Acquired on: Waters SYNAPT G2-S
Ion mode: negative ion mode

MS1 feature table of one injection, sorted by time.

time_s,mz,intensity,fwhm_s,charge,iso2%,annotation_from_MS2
455,512.260,4.9e4,20,1,11,
455,535.246,2.3e3,32,-,-,
458,395.202,4.2e3,20,1,-,
458,551.297,3.3e3,16,-,-,
458,209.154,1.7e3,20,-,-,
461,333.167,1.7e4,20,-,-,
466,325.181,1.2e4,36,1,7,
466,293.176,8.4e3,20,1,6,
466,288.617,4.2e3,35,2,-,
466,315.252,1.3e3,13,-,-,
466,279.612,8.8e2,23,2,-,
470,283.108,2.2e3,16,-,-,
470,393.167,8.8e2,28,-,-,
474,397.219,5.2e3,20,1,-,
486,485.270,9.4e2,16,1,-,
494,455.239,3.9e3,20,-,-,
494,315.251,1.8e3,23,-,-,
498,343.245,1.8e3,16,-,-,
498,315.248,9.5e2,36,-,-,
502,449.248,2.6e4,25,-,-,
511,573.170,3.5e3,12,-,-,
511,233.153,3.0e3,12,-,-,
511,265.146,3.0e3,96,-,-,
514,251.131,8.8e2,15,-,-,
526,371.239,2.0e3,12,-,-,
526,297.240,1.8e3,12,-,-,
526,315.251,1.1e3,28,-,-,
526,343.246,9.9e2,16,-,-,
526,269.210,9.5e2,56,-,-,
539,271.225,1.1e3,28,-,-,
546,299.256,3.8e3,15,1,-,
550,339.196,9.6e3,40,1,7,
559,297.240,1.4e3,21,-,-,
567,187.006,1.4e3,72,-,-,
567,190.928,1.2e3,73,-,-,
570,307.191,1.8e3,40,-,-,
570,342.869,1.5e3,65,-,-,
570,394.885,1.1e3,57,-,-,
570,326.899,9.6e2,57,-,-,
570,358.841,9.4e2,77,-,-,
574,194.905,2.3e3,148,-,-,
574,410.855,1.2e3,53,-,-,
574,588.887,1.1e3,73,-,-,
574,377.267,8.8e2,60,1,-,
579,116.929,1.8e4,177,-,-,
579,337.201,2.4e3,37,1,-,
579,102.957,1.6e3,60,-,-,
579,327.123,1.3e3,17,-,-,
582,117.929,2.3e3,77,-,-,
582,431.186,1.9e3,48,1,-,
582,114.934,9.7e2,64,-,-,
587,341.138,4.1e3,25,-,-,
587,274.883,1.9e3,77,-,-,
587,222.839,8.8e2,53,-,-,
590,200.858,1.8e3,73,-,-,
590,358.842,8.8e2,28,-,-,
595,238.834,1.7e3,52,-,-,
595,206.897,1.5e3,48,1,-,
595,306.821,1.1e3,44,-,-,
599,100.934,6.8e3,152,-,-,
599,144.923,4.1e3,116,1,-,
599,416.868,9.5e2,32,-,-,
607,355.154,9.0e4,13,1,-,
610,381.170,4.6e3,16,-,-,
615,265.146,2.7e4,28,1,5,
615,333.131,1.1e3,32,-,-,
619,297.150,4.1e3,48,-,-,
619,568.816,1.3e3,52,-,-,
619,128.928,1.2e3,101,-,-,
630,101.934,1.1e3,149,-,-,
643,383.184,7.5e3,13,1,-,
643,409.305,6.0e3,13,-,-,
651,348.882,8.5e2,60,-,-,
699,157.011,8.7e2,165,-,-,
708,788.749,1.4e3,112,-,-,
719,178.050,1.2e3,245,-,-,
731,321.170,3.1e3,28,1,10,
759,379.151,1.2e3,60,1,-,
764,279.160,1.2e3,28,-,-,
764,321.206,1.1e3,49,1,-,
767,311.165,1.4e4,52,1,6,C17H27O3S-
767,309.171,3.0e3,28,1,-,
767,165.978,1.1e3,177,-,-,
771,322.889,8.8e2,173,-,-,
784,136.891,1.4e3,177,-,-,
792,134.894,3.3e3,133,-,-,
792,432.850,1.1e3,81,-,-,
792,626.777,8.7e2,141,-,-,
795,264.932,5.5e3,117,-,-,
795,416.877,3.7e3,45,-,-,
795,568.821,2.8e3,68,-,-,
795,348.891,2.6e3,137,-,-,
795,500.836,2.4e3,73,-,-,
795,652.780,2.3e3,20,1,29,
795,804.724,2.1e3,20,-,-,
795,196.946,1.6e3,28,-,-,
795,736.738,1.5e3,40,-,-,
795,584.794,1.2e3,53,-,-,
795,280.905,1.2e3,45,-,-,
795,694.763,1.0e3,25,-,-,
795,668.753,8.8e2,20,-,-,
795,820.700,8.7e2,20,-,-,
795,848.705,8.6e2,17,-,-,
799,248.958,3.9e4,25,-,-,
799,112.986,3.7e4,24,-,-,
799,316.944,2.8e4,28,-,-,
799,180.972,1.5e4,24,-,-,
799,332.918,9.4e3,48,1,-,
799,840.763,6.0e3,17,1,18,
799,772.777,5.9e3,17,1,22,
799,484.862,5.6e3,20,1,17,
799,788.751,4.8e3,17,-,-,
799,704.792,4.8e3,17,1,29,
799,636.806,4.7e3,17,-,-,
799,720.766,2.8e3,40,1,-,
799,814.758,1.6e3,17,1,-,
799,790.749,1.4e3,17,-,-,
799,830.734,1.3e3,20,1,54,
799,526.845,1.2e3,24,-,-,
799,638.807,1.1e3,17,-,-,
799,806.769,1.1e3,12,-,-,
799,554.847,1.1e3,25,-,-,
799,730.800,1.0e3,17,-,-,
799,690.819,8.8e2,17,-,-,
799,790.795,8.4e2,12,-,-,
804,129.976,1.1e3,76,-,-,
804,396.886,8.5e2,20,-,-,
807,187.941,2.9e3,12,-,-,
807,190.927,2.7e3,24,-,-,
807,231.930,2.1e3,12,1,-,
807,325.180,1.9e3,28,1,-,
807,134.865,1.8e3,17,-,-,
807,157.930,1.7e3,12,-,-,
807,102.949,1.4e3,36,-,-,
807,132.868,9.5e2,44,-,-,
807,102.934,8.6e2,28,-,-,
812,116.928,3.4e4,13,-,-,
812,117.929,3.9e3,13,-,-,
812,200.880,2.3e3,13,-,-,
812,194.904,1.8e3,32,-,-,
812,268.865,1.7e3,13,-,-,
812,114.934,1.3e3,16,-,-,
812,164.926,1.1e3,28,-,-,
812,421.220,1.1e3,17,-,-,
812,149.994,9.0e2,37,-,-,
816,280.619,2.0e3,16,2,-,
816,261.848,1.1e3,12,-,-,
816,168.989,1.0e3,28,-,-,
820,263.863,1.1e3,28,-,-,
820,240.909,9.0e2,28,-,-,
824,101.941,5.6e3,40,1,-,
824,151.923,3.5e3,44,-,-,
824,307.852,1.6e3,23,1,-,
824,143.935,1.0e3,48,-,-,
824,135.902,1.0e3,28,-,-,
824,482.803,9.6e2,20,-,-,
824,294.827,9.1e2,41,-,-,
827,145.930,1.6e4,36,-,-,
827,235.924,7.6e3,44,1,-,
827,352.849,5.9e3,33,1,5,
827,195.912,4.0e3,48,-,-,
827,420.834,3.5e3,36,1,-,
827,356.826,2.6e3,36,1,7,
827,262.856,2.5e3,28,-,-,
827,146.938,2.0e3,40,-,-,
827,424.811,1.9e3,31,1,-,
827,149.907,1.1e3,44,-,-,
827,240.902,1.1e3,84,-,-,
827,163.941,8.8e2,48,-,-,
827,206.972,8.8e2,28,-,-,
832,488.820,1.2e3,35,1,-,
832,492.797,1.2e3,31,-,-,
832,375.873,8.6e2,59,-,-,
